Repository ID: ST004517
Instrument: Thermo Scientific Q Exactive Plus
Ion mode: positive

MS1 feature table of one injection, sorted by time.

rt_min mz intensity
0.14 98.5119 3.0e6
0.19 88.0756 2.0e6
0.25 88.0756 2.0e6
0.34 88.0756 1.9e6
0.37 114.0911 2.4e6
0.42 113.9635 1.4e6
0.45 118.0860 2.8e6
0.54 88.0757 2.0e6
0.54 113.9635 1.3e6
0.62 90.5251 1.7e6
0.64 228.6136 3.2e6
0.64 151.0278 8.4e5
0.65 288.9557 9.0e5
0.65 337.9690 8.8e5
0.65 339.9664 8.0e5
0.65 314.9530 6.8e5
0.65 103.5516 6.4e5
0.65 142.0736 6.1e5
0.67 201.9732 2.9e6
0.67 202.9701 2.7e6
0.67 286.9582 2.7e6
0.67 425.9514 2.4e6
0.67 94.5435 2.0e6
0.67 140.5258 1.9e6
0.67 400.9382 1.9e6
0.67 268.9475 1.9e6
0.67 416.9158 1.8e6
0.67 124.4999 1.7e6
0.67 142.0348 1.7e6
0.67 128.5193 1.5e6
0.67 426.9000 1.3e6
0.67 309.9742 1.3e6
0.67 187.0561 1.3e6
0.67 382.9275 1.2e6
0.67 401.9395 1.2e6
0.67 192.0615 1.1e6
0.67 269.0103 1.1e6
0.67 355.9794 1.1e6
0.67 402.9364 1.0e6
0.67 269.9486 9.8e5
0.67 287.9589 9.2e5
0.67 302.9358 8.9e5
0.67 97.4243 8.8e5
0.67 119.0139 8.5e5
0.67 327.9846 7.5e5
0.67 270.9449 7.4e5
0.67 174.0246 7.2e5
0.67 484.8904 6.8e5
0.68 232.9279 4.6e6
0.68 92.5221 4.5e6
0.68 283.0258 4.5e6
0.68 141.0507 4.5e6
0.68 182.9619 4.4e6
0.68 260.0100 4.3e6
0.68 147.5158 4.3e6
0.68 219.9840 4.3e6
0.68 220.9810 4.2e6
0.68 423.9540 4.0e6
0.68 89.1072 3.9e6
0.68 119.1177 3.8e6
0.68 353.9464 3.8e6
0.68 92.0439 3.4e6
0.68 328.8973 3.4e6
0.68 84.0376 3.2e6
0.68 88.9902 3.2e6
0.68 162.0072 3.0e6
0.68 109.0808 3.0e6
0.68 442.8776 2.8e6
0.68 87.9934 2.8e6
0.68 424.9552 2.7e6
0.68 330.9306 2.6e6
0.68 127.0025 2.6e6
0.68 273.9542 2.5e6
0.68 346.9080 2.5e6
0.68 245.9944 2.5e6
0.68 312.9199 2.5e6
0.68 108.5362 2.5e6
0.68 171.9915 2.4e6
0.68 100.5475 2.4e6
0.68 221.1493 2.4e6
0.68 91.0243 2.3e6
0.68 284.9250 2.2e6
0.68 398.9050 2.2e6
0.68 371.9569 2.1e6
0.68 369.9239 2.1e6
0.68 251.1598 2.0e6
0.68 439.9315 1.8e6
0.68 156.0140 1.8e6
0.68 145.0131 1.8e6
0.68 140.0272 1.6e6
0.68 101.5274 1.5e6
0.68 165.0507 1.5e6
0.68 275.9875 1.4e6
0.68 136.5083 1.4e6
0.68 243.9594 1.4e6
0.68 124.0242 1.3e6
0.68 400.9028 1.3e6
0.68 414.8825 1.3e6
0.68 95.5454 1.2e6
0.68 183.9628 1.2e6
0.68 102.0912 1.1e6
0.68 114.0216 1.1e6
0.68 147.9895 1.1e6
0.68 399.9061 1.1e6
0.68 137.0066 1.0e6
0.68 441.9299 1.0e6
0.68 282.9904 9.5e5
0.68 97.0283 9.5e5
0.68 236.9582 9.5e5
0.68 227.9836 9.4e5
0.68 149.5973 9.3e5
0.68 98.9752 9.2e5
0.68 107.0007 9.2e5
0.68 108.9619 9.2e5
0.68 171.0055 8.3e5
0.68 220.9433 8.2e5
0.68 325.9516 8.2e5
0.68 116.0017 8.0e5
0.68 387.9348 7.9e5
0.68 383.9287 7.7e5
0.68 137.0244 7.3e5
0.68 104.0489 7.1e5
0.68 100.5290 6.5e5
0.68 298.1871 5.4e5
0.69 112.0867 4.1e6
0.69 145.1698 2.8e6
0.69 88.0231 2.1e6
0.69 272.1419 1.8e6
0.69 149.9527 1.2e6
0.69 124.0861 1.1e6
0.69 103.5504 7.9e5
0.69 234.1810 7.7e5
0.69 276.1916 6.7e5
0.69 190.9790 6.0e5
0.70 129.5759 3.9e6
0.70 171.1490 3.8e6
0.70 204.1341 3.1e6
0.70 276.1552 2.2e6
0.70 138.5812 1.7e6
0.70 112.1119 1.2e6
0.70 213.0980 1.1e6
0.70 161.1283 1.1e6
0.70 218.1496 1.1e6
0.71 231.0651 4.6e6
0.71 174.1180 4.5e6
0.71 145.0971 4.0e6
0.71 186.0816 3.7e6
0.71 211.5887 2.6e6
0.71 279.1546 2.3e6
0.71 148.1098 2.2e6
0.71 114.0605 1.9e6
0.71 137.0758 1.9e6
0.71 123.5941 1.6e6
0.71 160.0842 1.5e6
0.71 114.0730 1.4e6
0.71 82.0652 1.2e6
0.71 347.2285 9.8e5
0.71 295.1499 9.8e5
0.71 134.0579 7.2e5
0.71 212.1026 6.7e5
0.71 271.1035 6.6e5
0.72 169.0946 4.3e6
0.72 227.1152 3.4e6
0.72 185.0686 3.3e6
0.72 182.1021 2.0e6
0.72 182.0923 1.9e6
0.72 205.1545 1.7e6
0.72 224.1319 1.6e6
0.72 171.0529 8.6e5
0.72 331.1473 6.9e5
0.74 207.0505 4.2e6
0.74 84.9113 4.2e6
0.74 194.0325 2.7e6
0.74 86.9086 2.0e6
0.74 178.0586 1.9e6
0.74 220.0580 1.4e6
0.74 152.0696 5.9e5
0.75 212.1391 4.2e6
0.75 202.1911 4.0e6
0.75 151.9507 3.4e6
0.75 122.5862 1.9e6
0.75 199.1074 1.5e6
0.75 239.1387 1.2e6
0.75 260.1968 9.6e5
0.75 122.0694 8.0e5
0.75 272.1964 7.5e5
0.75 198.1234 6.7e5
0.76 169.0582 3.3e6
0.76 211.0567 3.2e6
0.76 262.1395 3.0e6
0.76 337.1713 1.7e6
0.76 153.0657 1.2e6
0.76 241.0309 1.2e6
0.76 336.1397 8.5e5
0.76 317.1702 6.7e5
0.76 277.1502 6.2e5
0.77 191.0659 3.9e6
0.77 170.0922 3.1e6
0.77 249.0451 2.3e6
0.77 262.1031 2.1e6
